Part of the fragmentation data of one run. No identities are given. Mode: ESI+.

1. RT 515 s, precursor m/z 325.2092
Product m/z	intensity (%)
325.2120	100
137.1362	2
154.1223	2
210.1948	1
92.0635	1
135.1182	1
310.3156	1
228.8095	1
267.2742	1
163.1537	1
265.2509	1
286.0457	1
307.9150	1
302.2311	1

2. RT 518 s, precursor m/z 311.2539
Product m/z	intensity (%)
311.2559	100
309.1267	8
237.0926	5
309.2458	3
107.9728	3
261.7672	3
271.2186	2
111.1183	2
174.9336	2
213.0897	2
280.1743	2
167.1561	2
263.0762	2
281.2681	2

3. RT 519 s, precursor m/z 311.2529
Product m/z	intensity (%)
311.2553	100
309.1310	14
277.2205	4
292.2248	4
269.1552	4
240.9236	4
309.1954	4
245.2182	4
174.9363	3
251.1159	3
295.6747	3
296.8909	3
122.0388	3
149.1346	3

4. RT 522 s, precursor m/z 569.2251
Product m/z	intensity (%)
569.2301	100
362.9290	13
158.9713	9
271.0877	9
125.0809	8
286.3279	8
311.2701	8
263.1345	8
503.1944	8
340.2560	8
548.4592	8
214.0789	7
532.3535	7
295.9281	7

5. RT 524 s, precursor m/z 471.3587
Product m/z	intensity (%)
471.3622	100
469.3465	8
208.1791	5
437.2725	5
334.2649	4
289.1772	4
348.1281	4
305.2515	4
336.9412	4
468.5422	4
348.1949	4
346.4034	4
394.2086	4
133.0918	4

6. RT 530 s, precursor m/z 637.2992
Product m/z	intensity (%)
637.3039	100
337.0263	53
393.0822	47
581.2399	19
525.1777	17
582.2465	17
394.0836	14
239.0443	13
338.0329	12
226.9503	10
470.1162	9
283.1073	8
329.8513	8
581.1174	8

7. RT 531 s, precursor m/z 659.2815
Product m/z	intensity (%)
659.2867	100
626.2474	3
288.9352	3
368.0855	2
358.2354	2
547.4629	2
652.9545	2
281.1285	2
523.2001	2
558.2405	2
107.9710	2
183.1144	2
348.2626	2
609.7661	2

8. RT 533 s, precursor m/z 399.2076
Product m/z	intensity (%)
399.2107	100
397.2554	35
397.2945	28
365.1473	9
201.0903	6
368.1810	6
155.0403	6
312.2608	5
378.7778	5
156.1412	5
337.2087	5
388.8495	5
356.1853	5
367.6600	5

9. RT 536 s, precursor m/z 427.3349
Product m/z	intensity (%)
427.3396	100
226.9520	13
425.2939	11
161.1362	4
149.1373	4
281.9735	4
158.9657	4
324.2941	4
145.1057	4
189.0166	4
293.0663	4
424.7659	4
369.2933	3
401.1077	3

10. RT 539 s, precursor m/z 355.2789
Product m/z	intensity (%)
355.2825	100
353.2659	49
331.3017	22
313.2919	12
332.3076	12
352.3244	9
220.9367	9
288.9232	9
184.0347	8
129.0710	7
113.0767	7
311.2394	7
291.2405	7
291.7537	7

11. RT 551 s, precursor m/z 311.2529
Product m/z	intensity (%)
311.2564	100
309.1310	11
270.2831	7
287.6909	4
212.7855	4
284.3249	3
230.0547	3
255.1700	3
184.0936	3
209.1228	3
270.1776	3
271.2392	3
241.0448	3
280.2652	3

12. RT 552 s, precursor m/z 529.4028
Product m/z	intensity (%)
529.4066	100
128.9435	4
135.0833	3
520.4130	3
251.1541	3
226.9104	3
253.0882	3
459.2904	3
271.1535	3
331.1941	2
288.9206	2

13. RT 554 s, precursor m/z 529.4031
Product m/z	intensity (%)
529.4062	100
270.2171	5
235.9055	3
130.1533	3
515.5165	3
466.2740	3
139.1127	3
405.7209	3
500.9875	2
392.8632	2
483.3744	2
119.0811	2
288.9275	2
496.3075	2

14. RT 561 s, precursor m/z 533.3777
Product m/z	intensity (%)
533.3793	100
530.4106	28
226.9476	11
531.4273	10
262.9217	8
531.3690	8
254.0580	8
399.8487	8
505.2641	7
243.9392	7
530.3613	7
193.1543	7
249.1833	6
281.2084	6

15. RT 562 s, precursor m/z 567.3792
Product m/z	intensity (%)
567.3875	100
226.9525	63
362.9268	52
430.9136	33
524.3288	15
294.9419	12
525.3372	10
397.2856	9
466.5327	9
565.4041	9
158.9641	9
227.9551	9
564.5575	7
505.3312	7

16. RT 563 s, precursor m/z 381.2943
Product m/z	intensity (%)
381.2977	100
109.1010	25
127.1121	7
110.1053	5
297.2787	4
165.9311	4
226.9552	4
255.9935	4
199.1332	4
252.1958	3
79.0724	3
310.2238	3
363.8624	3
128.1175	3

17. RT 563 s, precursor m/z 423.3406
Product m/z	intensity (%)
423.3450	100
288.9167	10
421.2310	10
295.2472	9
201.1578	7
421.1999	6
420.8323	6
385.3207	6
172.1701	6
294.9053	5
205.1891	5
313.2530	5
374.0007	5
405.0881	4

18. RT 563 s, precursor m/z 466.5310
Product m/z	intensity (%)
466.5341	100
409.3325	10
408.9420	7
184.8890	7
141.8252	6
281.7993	6
413.2236	6
202.9883	6
463.4711	6
183.2138	5
269.9518	5
314.8401	5

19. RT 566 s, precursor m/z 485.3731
Product m/z	intensity (%)
483.3582	100
295.9348	92
226.9521	88
289.9191	87
482.5336	85
107.0874	83
443.7267	81
482.5892	81
161.1333	77
314.2752	73
444.4314	73
469.3191	63

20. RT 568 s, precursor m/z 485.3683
Product m/z	intensity (%)
485.3736	100
482.2851	10
470.3009	8
441.3115	8
172.1232	7
195.1039	7
348.1028	7
482.7967	7
188.0976	6
483.3354	5
482.5322	5

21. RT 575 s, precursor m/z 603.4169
Product m/z	intensity (%)
603.4222	100
306.1399	12
226.9511	9
599.8839	9
600.4307	9
207.0975	9
362.9239	8
305.1335	8
601.4293	8
318.2140	8
569.6746	7
601.3762	7
389.2289	6
430.9292	6

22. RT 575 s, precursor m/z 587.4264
Product m/z	intensity (%)
226.9547	100
332.3074	60
516.3654	54
277.2146	52
294.2227	51
293.2115	50
306.1817	50
311.2735	48
336.2119	47
585.3949	47
121.1064	46
401.7220	46
508.5675	46
158.0186	44

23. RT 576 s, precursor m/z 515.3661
Product m/z	intensity (%)
515.3673	100
513.3686	26
226.9467	13
439.1238	8
158.9675	7
421.7483	7
199.1533	7
250.9526	6
372.1562	6
512.4230	6
205.1411	6
242.9210	6
259.1020	6
340.1246	6

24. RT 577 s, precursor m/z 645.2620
Product m/z	intensity (%)
645.2641	100
226.9491	26
538.2068	13
586.2375	12
627.2526	11
263.1057	10
587.4347	10
570.2964	10
585.2442	9
233.0740	9
308.8829	8
436.6867	8
537.2222	8
213.1569	8

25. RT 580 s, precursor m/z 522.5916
Product m/z	intensity (%)
522.5973	100
518.9753	5
520.5802	5
226.9485	5
465.3194	4
520.3317	4
455.3551	4
483.3460	4
270.3136	4
395.2499	3
489.5028	3
519.3372	3
242.9179	3
188.1120	2

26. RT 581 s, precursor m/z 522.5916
Product m/z	intensity (%)
522.5958	100
483.3471	12
520.5825	5
485.3584	5
320.8617	5
484.3402	4
200.9576	4
315.9114	3
249.0326	3
479.2607	3
385.1820	3
226.9556	3
465.3104	3
520.2976	3

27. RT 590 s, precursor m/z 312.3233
Product m/z	intensity (%)
312.3270	100
310.3077	9
286.8503	3
107.9647	2
287.6835	2
244.9971	2
139.9824	2
184.8934	2
293.8126	2
249.0450	2
288.1158	2
296.3564	2
272.8405	2
171.9743	2

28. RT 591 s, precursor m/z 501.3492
Product m/z	intensity (%)
499.3958	100
501.3494	52
226.9505	19
483.3551	11
184.8899	11
415.3465	11
373.2121	11
430.9366	10
499.0331	10
368.3754	9
123.0480	9
164.0750	9
308.2079	9
362.9313	9

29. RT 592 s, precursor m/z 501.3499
Product m/z	intensity (%)
501.3543	100
499.3943	64
226.9507	24
455.3466	14
483.3418	10
484.3418	7
473.3641	5
388.8505	4
437.3478	4
320.8618	4
163.0723	4
203.1391	4
376.2528	3
468.7876	3

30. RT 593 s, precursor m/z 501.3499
Product m/z	intensity (%)
499.3965	100
501.3537	52
226.9522	9
455.3510	8
484.3440	5

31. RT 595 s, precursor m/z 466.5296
Product m/z	intensity (%)
466.5323	100
423.3208	14
424.3296	10
242.2789	9
441.3210	7
185.1372	6
262.9185	6
427.7119	5
240.2663	5
332.9314	5
425.3364	4
271.3272	4
305.1096	4
307.8797	4

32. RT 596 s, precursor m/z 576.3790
Product m/z	intensity (%)
576.3830	100
574.4121	24
133.1036	13
107.1082	11
565.3878	11
297.0698	10
495.5760	10
278.2160	10
495.7178	9
276.2045	9
463.8103	9
565.8791	9
294.2020	9
374.2630	9

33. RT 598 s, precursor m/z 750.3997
Product m/z	intensity (%)
709.3787	100
711.3761	37
710.3853	29
226.9499	13
712.3843	12
494.5513	12
685.4379	12
746.4478	11
713.3821	11
508.6052	10
693.3520	10
351.2888	8
730.8151	8
347.9097	8

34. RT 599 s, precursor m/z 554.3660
Product m/z	intensity (%)
554.3702	100
254.1369	6
352.9010	5
543.8769	5
226.9532	5
232.1340	4
551.5718	4
335.3247	3
552.6094	3
543.3771	3
484.9543	3
508.3550	3
547.2755	3
117.0943	3

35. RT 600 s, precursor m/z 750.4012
Product m/z	intensity (%)
709.3790	100
711.3803	43
710.3804	24
712.3809	18
693.3489	12
747.8507	12
695.3281	11
226.9490	10
381.0775	8
746.8388	8
216.9275	8
340.7406	8
696.3317	8
748.4163	7

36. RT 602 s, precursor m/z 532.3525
Product m/z	intensity (%)
532.3577	100
395.2211	13
226.9485	11
298.1749	11
127.1461	10
235.1292	10
509.3250	9
517.2839	9
264.1265	9
254.0672	9
530.3721	9
530.5375	8
123.0435	8
210.1193	8

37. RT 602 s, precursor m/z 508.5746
Product m/z	intensity (%)
508.5811	100
506.5672	15
226.9496	10
172.1156	7
205.1211	7
464.3379	7
111.1165	7
303.1833	7
306.9029	7
158.9632	6
506.5181	6
447.3281	6
474.7923	6
301.9024	5

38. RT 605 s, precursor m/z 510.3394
Product m/z	intensity (%)
510.3445	100
508.5796	79
232.1391	13
508.3292	10
463.2831	9
507.3632	9
133.0829	9
508.4593	9
415.0873	8
473.2364	8
499.8476	8
268.8545	7
307.7576	7
329.2497	7

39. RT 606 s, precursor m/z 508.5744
Product m/z	intensity (%)
508.5786	100
188.1091	12
470.3831	12
492.5561	12
489.9472	11
282.2944	11
466.3712	11
466.4072	11
306.8051	11
371.1812	10
371.8219	10
210.1225	10
254.1470	10
318.7942	10

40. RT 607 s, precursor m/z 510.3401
Product m/z	intensity (%)
508.5811	100
510.3451	66
499.8664	13
242.9368	11
499.3548	10
490.2699	8
282.3150	8
507.3558	8
238.9144	8
166.0906	8
494.8329	8
500.3471	8
508.3724	8
388.8188	7

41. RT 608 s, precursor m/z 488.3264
Product m/z	intensity (%)
488.3335	100
485.3609	6
486.3493	5
122.0684	4
406.2207	4
352.7176	4
145.0994	4
279.1149	4
345.2849	4
351.7128	4
483.7405	4
443.2483	4
254.1454	4
241.1449	3

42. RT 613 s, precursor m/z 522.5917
Product m/z	intensity (%)
522.5978	100
520.5792	4
320.8629	3
388.8504	3
252.8735	3
143.1039	2
184.8871	2
270.3203	2
318.8681	2
203.8891	1
271.3197	1
519.4568	1
394.9301	1
229.0251	1

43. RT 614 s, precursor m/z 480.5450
Product m/z	intensity (%)
480.5509	100
437.3406	12
477.3250	7
243.9555	7
447.2972	7
244.7396	7
373.7059	7
444.8054	6
322.2051	6
193.1495	6
259.9586	6
415.3481	6
478.3972	6
136.9151	5

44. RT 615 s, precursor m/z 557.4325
Product m/z	intensity (%)
557.4391	100
555.3458	14
555.4479	9
187.0601	9
555.8719	9
352.8967	8
352.8398	8
463.2502	8
481.3910	8
305.1662	7
311.2566	7
540.5845	7
483.4106	7
514.0366	7

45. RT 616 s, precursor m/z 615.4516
Product m/z	intensity (%)
317.2108	100
292.0901	56
612.8979	50
318.2142	49
221.1142	47
321.2391	47
569.7709	44
308.8874	43
589.1118	43
613.3564	42
199.0723	41
511.3148	39
488.3552	38
348.9958	37

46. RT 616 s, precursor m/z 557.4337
Product m/z	intensity (%)
557.4406	100
489.3349	26
555.4147	9
288.9317	8
555.8934	7
490.3246	7
549.3243	6
554.3719	6
555.3642	6
554.5896	6
554.8542	6
195.0712	6
488.3156	6
542.5903	6

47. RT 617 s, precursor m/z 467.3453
Product m/z	intensity (%)
467.3507	100
465.2897	4
318.9655	3
425.3329	3
329.2490	3
133.0901	3
301.2116	3
316.9709	3
340.8485	3
371.1628	3
352.7909	3
402.8123	3
423.1602	3
465.5188	3

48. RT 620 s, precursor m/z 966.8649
Product m/z	intensity (%)
494.5670	100
495.3012	34
495.5693	33
496.3044	14
496.5742	7
966.8742	5
226.9509	5

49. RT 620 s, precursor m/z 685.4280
Product m/z	intensity (%)
683.3471	100
429.1125	39
357.0484	30
275.3294	29
435.3207	27
553.3480	26
539.4235	26
271.1314	25
213.1169	23
216.9168	23
413.2657	23
427.1148	23
298.9156	22
326.8987	22

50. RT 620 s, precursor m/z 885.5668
Product m/z	intensity (%)
494.5657	100
495.3030	57
413.2641	42
495.5694	27
410.4730	22
496.3058	21
226.9499	19
414.2662	10
238.0570	9
686.8558	8
493.5854	7
480.8976	7
494.6517	7
362.9279	7

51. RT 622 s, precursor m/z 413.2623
Product m/z	intensity (%)
413.2674	100
411.4739	15
410.4691	12
301.1409	7
109.1007	6
411.3839	5
302.1447	5
397.3394	4
395.3710	4
411.3070	4
127.1157	3
301.0421	3
369.9900	3
382.8164	3

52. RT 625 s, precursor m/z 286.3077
Product m/z	intensity (%)
284.2940	100
286.3097	31
247.0388	8
215.8883	6
125.9796	6
215.0556	6
229.2247	5
263.8939	5
229.1253	5
268.2960	5
98.0944	5

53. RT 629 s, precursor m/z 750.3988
Product m/z	intensity (%)
709.3826	100
710.3866	53
711.3831	47
712.3832	27
226.9532	6
494.5676	5
750.3984	5
747.8563	4

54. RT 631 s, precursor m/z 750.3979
Product m/z	intensity (%)
709.3787	100
710.3813	56
711.3770	46
712.3796	24
685.3407	5
713.3884	5
693.3445	5
226.9531	4
746.8461	4
750.3991	4

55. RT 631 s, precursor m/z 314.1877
Product m/z	intensity (%)
312.3245	100
311.2568	12
176.9349	8
182.8988	7
312.2587	7
314.1911	7
187.1492	7
102.0887	7
287.1807	7
297.9139	6

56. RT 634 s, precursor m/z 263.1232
Product m/z	intensity (%)
263.1251	100
261.1309	69
188.2130	7
196.9796	7
213.9250	7
180.9822	6
238.8802	6
260.2790	6
193.0107	6
217.8965	6
195.8666	5
261.0277	5

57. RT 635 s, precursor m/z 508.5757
Product m/z	intensity (%)
508.5825	100
226.9537	3
220.9420	3
468.3523	3
506.3473	3
369.0333	2
451.7802	2
381.8132	2
216.9280	2
320.8839	2
443.1158	2
257.3077	2
329.8880	2
256.2899	2

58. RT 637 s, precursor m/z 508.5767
Product m/z	intensity (%)
508.5817	100
375.7779	6
306.8984	5
467.5084	4
469.8049	4
256.3025	4
224.1457	4
482.2985	4
212.9798	4
318.7943	4
158.9653	4
255.2874	4
506.5166	4
492.3773	3

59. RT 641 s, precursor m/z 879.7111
Product m/z	intensity (%)
451.3536	100
452.3573	41
879.7184	24
469.3619	24
470.3706	21
453.3559	12
226.9480	7
555.8020	6
645.3120	6
449.1099	6
158.9649	6
613.9011	5
608.5473	5
671.5412	5

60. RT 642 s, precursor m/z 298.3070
Product m/z	intensity (%)
298.3108	100
184.8918	15
282.2774	9
220.0817	9
158.9680	9
282.6956	8
282.1905	8
227.9579	8
271.1075	7

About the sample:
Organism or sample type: Cyanobacteria
MS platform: maXis
Preparation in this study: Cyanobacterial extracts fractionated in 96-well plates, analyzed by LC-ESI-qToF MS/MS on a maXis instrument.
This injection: method: LC-ESI-qToF MS/MS, maXis
Study: Cyanobacteria
MassIVE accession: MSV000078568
